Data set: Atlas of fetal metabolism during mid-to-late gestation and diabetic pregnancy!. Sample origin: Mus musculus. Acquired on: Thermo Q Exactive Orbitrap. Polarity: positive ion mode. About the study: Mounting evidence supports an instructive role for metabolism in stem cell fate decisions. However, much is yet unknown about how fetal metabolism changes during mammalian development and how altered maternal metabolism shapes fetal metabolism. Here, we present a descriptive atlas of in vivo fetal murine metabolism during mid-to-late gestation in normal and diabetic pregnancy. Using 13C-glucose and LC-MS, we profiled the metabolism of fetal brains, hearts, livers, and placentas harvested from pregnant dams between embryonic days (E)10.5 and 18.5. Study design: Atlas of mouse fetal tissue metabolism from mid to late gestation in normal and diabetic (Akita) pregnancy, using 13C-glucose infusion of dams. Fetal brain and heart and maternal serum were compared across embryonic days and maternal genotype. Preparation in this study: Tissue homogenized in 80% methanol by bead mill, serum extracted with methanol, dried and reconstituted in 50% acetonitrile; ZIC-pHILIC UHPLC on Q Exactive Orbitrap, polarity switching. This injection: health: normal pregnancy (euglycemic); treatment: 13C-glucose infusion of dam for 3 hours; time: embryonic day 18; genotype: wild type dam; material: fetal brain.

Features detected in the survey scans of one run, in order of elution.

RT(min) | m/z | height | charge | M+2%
19.02 | 172.919 | 3.7e4 | - | -
19.02 | 94.920 | 3.6e4 | - | -
19.02 | 540.739 | 2.9e4 | - | -
19.02 | 722.678 | 2.6e4 | - | -
19.02 | 94.933 | 2.4e4 | - | -
19.02 | 678.651 | 2.0e4 | - | -
19.02 | 838.608 | 1.8e4 | - | -
19.02 | 740.651 | 1.7e4 | 1 | 79
19.02 | 724.677 | 1.6e4 | - | -
19.02 | 862.589 | 1.6e4 | - | -
19.02 | 876.564 | 1.4e4 | - | -
19.02 | 650.687 | 1.4e4 | - | -
19.02 | 778.606 | 1.4e4 | 1 | -
19.02 | 944.572 | 1.4e4 | - | -
19.02 | 176.937 | 1.4e4 | - | -
19.02 | 250.063 | 1.2e4 | - | -
19.02 | 668.665 | 1.2e4 | - | -
19.02 | 698.633 | 1.1e4 | - | -
19.02 | 960.548 | 1.1e4 | - | -
19.02 | 669.665 | 1.1e4 | - | -
19.02 | 710.655 | 1.1e4 | - | -
19.02 | 842.609 | 1.1e4 | - | -
19.02 | 680.652 | 1.1e4 | - | -
19.02 | 250.009 | 1.0e4 | - | -
19.02 | 200.920 | 9.9e3 | - | -
19.02 | 260.897 | 9.0e3 | - | -
19.02 | 853.602 | 8.7e3 | - | -
19.02 | 841.611 | 8.5e3 | - | -
19.02 | 228.884 | 8.0e3 | - | -
19.02 | 614.652 | 7.1e3 | - | -
19.08 | 176.812 | 1.3e4 | - | -
19.08 | 699.664 | 1.1e4 | - | -
19.08 | 351.097 | 1.1e4 | - | -
19.08 | 619.686 | 1.1e4 | - | -
19.08 | 569.709 | 1.0e4 | - | -
19.08 | 436.723 | 1.0e4 | - | -
19.08 | 649.687 | 1.0e4 | - | -
19.08 | 792.633 | 9.9e3 | - | -
19.08 | 800.587 | 9.5e3 | - | -
19.08 | 962.544 | 9.4e3 | - | -
